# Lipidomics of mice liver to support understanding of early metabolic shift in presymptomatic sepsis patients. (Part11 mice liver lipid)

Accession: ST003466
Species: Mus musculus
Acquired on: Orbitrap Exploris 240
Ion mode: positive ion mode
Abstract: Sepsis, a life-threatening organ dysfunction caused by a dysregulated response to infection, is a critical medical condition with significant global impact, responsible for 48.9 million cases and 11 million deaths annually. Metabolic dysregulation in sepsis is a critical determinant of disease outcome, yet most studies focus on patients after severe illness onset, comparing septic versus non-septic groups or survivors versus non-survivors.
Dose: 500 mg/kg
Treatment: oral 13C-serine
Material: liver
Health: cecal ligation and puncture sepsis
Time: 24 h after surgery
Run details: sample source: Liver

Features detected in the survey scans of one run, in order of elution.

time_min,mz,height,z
13.31,772.680,6.1e5,-
13.31,775.906,5.9e5,3
13.31,754.890,5.6e5,-
13.31,819.723,5.4e5,-
13.31,832.486,5.4e5,-
13.31,801.340,5.4e5,-
13.31,806.715,5.2e5,-
13.31,795.473,5.2e5,-
13.31,740.216,5.1e5,-
13.31,777.687,5.1e5,-
13.31,839.866,4.9e5,-
13.31,743.437,4.6e5,-
13.31,812.931,4.4e5,-
13.31,837.865,4.3e5,-
13.31,790.695,4.3e5,-
13.31,748.218,4.3e5,3
13.31,826.734,4.0e5,-
13.31,788.461,3.8e5,-
13.31,927.489,3.8e5,-
13.31,1169.367,3.8e5,-
13.31,1169.614,3.7e5,-
13.31,740.324,3.7e5,-
13.31,846.747,3.1e5,-
13.31,870.636,3.0e5,-
13.31,933.690,2.5e5,-
13.32,848.657,1.3e6,1
13.32,819.605,9.2e5,-
13.32,795.256,8.3e5,3
13.32,759.565,8.0e5,-
13.32,779.018,7.4e5,-
13.32,777.460,6.5e5,-
13.32,801.470,6.1e5,-
13.32,779.128,5.9e5,3
13.32,814.101,5.6e5,2
13.32,837.617,5.5e5,-
13.32,790.249,5.5e5,-
13.32,813.151,5.0e5,-
13.32,774.240,4.9e5,-
13.32,826.608,4.6e5,-
13.32,782.355,4.6e5,-
13.32,772.902,4.6e5,-
13.32,792.088,4.6e5,-
13.32,783.690,4.4e5,3
13.32,844.996,4.4e5,-
13.32,881.650,4.3e5,-
13.32,827.608,4.0e5,-
13.32,756.227,3.9e5,-
13.32,825.232,3.8e5,-
13.32,821.230,3.8e5,-
13.32,868.638,3.8e5,-
13.32,770.787,3.5e5,3
13.32,793.961,3.4e5,-
13.32,856.253,3.4e5,-
13.32,727.542,3.4e5,-
13.32,782.133,3.1e5,3
13.32,736.879,3.0e5,-
13.33,610.540,1.2e6,1
13.33,778.909,5.4e5,3
13.33,796.809,5.3e5,-
13.33,927.688,4.8e5,-
13.33,950.704,4.8e5,-
13.33,605.585,4.7e5,-
13.33,859.629,4.6e5,-
13.33,626.514,4.6e5,-
13.33,795.364,4.6e5,-
13.33,797.030,4.6e5,-
13.33,821.355,4.4e5,-
13.33,751.446,4.3e5,-
13.33,783.799,4.1e5,-
13.33,720.535,4.0e5,-
13.33,950.907,3.9e5,-
13.33,644.598,3.9e5,-
13.33,1183.875,3.9e5,-
13.33,850.501,3.8e5,-
13.33,1198.635,3.7e5,-
13.33,808.150,3.6e5,3
13.33,790.136,3.5e5,-
13.33,835.732,3.3e5,-
13.33,1198.887,3.2e5,-
13.33,800.254,3.1e5,-
13.33,1183.625,3.1e5,2
13.33,855.879,3.1e5,-
13.33,874.142,3.0e5,-
13.33,832.236,3.0e5,-
13.33,1125.829,2.7e5,-
13.34,805.096,7.0e5,-
13.34,787.135,7.0e5,-
13.34,817.603,6.6e5,-
13.34,767.677,5.8e5,-
13.34,835.991,5.1e5,-
13.34,762.896,5.1e5,-
13.34,775.574,5.0e5,-
13.34,803.259,4.8e5,-
13.34,769.235,4.5e5,-
13.34,784.579,4.4e5,-
13.34,788.914,4.4e5,-
13.34,962.515,4.3e5,-
13.34,1212.897,4.1e5,2
13.34,791.918,3.9e5,-
13.34,815.597,3.8e5,-
13.34,775.460,3.6e5,-
13.34,774.017,3.5e5,-
13.34,802.968,3.3e5,-
13.34,774.126,3.1e5,-
13.34,1053.281,3.1e5,-
13.34,872.141,3.0e5,-
13.34,865.012,2.8e5,-
13.34,282.905,2.4e5,-
13.35,843.120,5.5e5,-
13.35,824.280,5.4e5,3
13.35,780.467,5.3e5,-
13.35,804.929,4.9e5,3
13.35,765.900,4.8e5,-
13.35,792.028,4.4e5,-
13.35,973.923,4.0e5,-
13.35,908.669,4.0e5,-
13.35,848.510,3.8e5,-
13.35,759.450,3.8e5,-
13.35,786.914,3.8e5,-
13.35,915.678,3.7e5,-
13.35,777.237,3.6e5,-
13.35,815.728,3.5e5,-
13.35,816.268,3.1e5,-
13.35,974.325,3.0e5,-
13.35,764.231,2.9e5,-
13.35,837.170,2.7e5,3
13.35,812.822,2.6e5,-
13.35,824.732,2.6e5,-
13.35,799.806,2.4e5,-
13.36,565.567,9.6e5,1
13.36,638.656,8.1e5,1
13.36,834.122,6.7e5,-
13.36,799.924,5.9e5,-
13.36,997.140,5.0e5,-
13.36,877.645,3.6e5,-
13.36,795.142,3.4e5,-
13.36,782.021,3.1e5,-
13.36,814.488,3.1e5,-
13.36,1111.576,2.8e5,-
13.36,807.927,2.6e5,-
13.36,796.701,2.5e5,-
13.36,1241.665,2.3e5,2
13.36,1009.748,2.3e5,-
13.37,1044.204,8.8e5,1
13.37,1101.264,7.9e5,1
13.37,985.731,7.1e5,-
13.37,985.531,5.2e5,-
13.37,772.582,5.1e5,-
13.37,996.938,3.8e5,-
13.37,939.697,3.7e5,-
13.37,1072.234,3.7e5,-
13.37,997.543,3.5e5,-
13.37,1009.153,3.5e5,-
13.37,1074.233,3.3e5,1
13.37,788.476,3.3e5,-
13.37,827.497,3.2e5,-
13.37,1242.420,2.2e5,-
13.37,798.143,1.6e5,-
13.39,748.621,7.7e5,1
13.39,830.608,7.2e5,1
13.39,1100.266,6.8e5,-
13.39,1134.253,5.9e5,1
13.39,653.512,5.3e5,-
13.39,791.587,5.2e5,-
13.39,648.557,4.7e5,-
13.39,997.342,4.2e5,-
13.39,840.651,3.8e5,-
13.39,1241.919,3.4e5,-
13.39,833.618,3.2e5,3
13.39,1190.315,2.9e5,1
13.39,1227.406,2.9e5,2
13.39,843.797,2.8e5,-
13.39,1256.677,2.7e5,-
13.39,1227.158,2.5e5,2
13.39,822.495,2.4e5,-
13.39,1087.251,2.3e5,-
13.39,586.520,1.8e5,-
13.40,780.590,5.7e5,-
13.40,1137.252,4.6e5,-
13.40,1020.557,3.8e5,-
13.40,1020.758,3.8e5,-
13.40,662.572,3.7e5,-
13.40,799.667,3.7e5,-
13.40,614.551,3.3e5,-
13.40,846.626,3.3e5,-
13.40,1270.939,2.7e5,-
13.40,826.571,2.5e5,-
13.40,1271.190,2.3e5,-
13.40,1082.552,2.3e5,-
13.40,862.976,2.1e5,3
13.40,683.500,2.1e5,-
13.40,1169.866,1.7e5,-
13.41,744.206,3.7e5,-
13.41,1008.748,3.6e5,-
13.41,1032.166,3.6e5,-
13.41,368.425,3.3e5,-
13.41,745.209,3.3e5,-
13.41,1032.366,3.3e5,-
13.41,1073.234,3.2e5,-
13.41,872.646,3.1e5,-
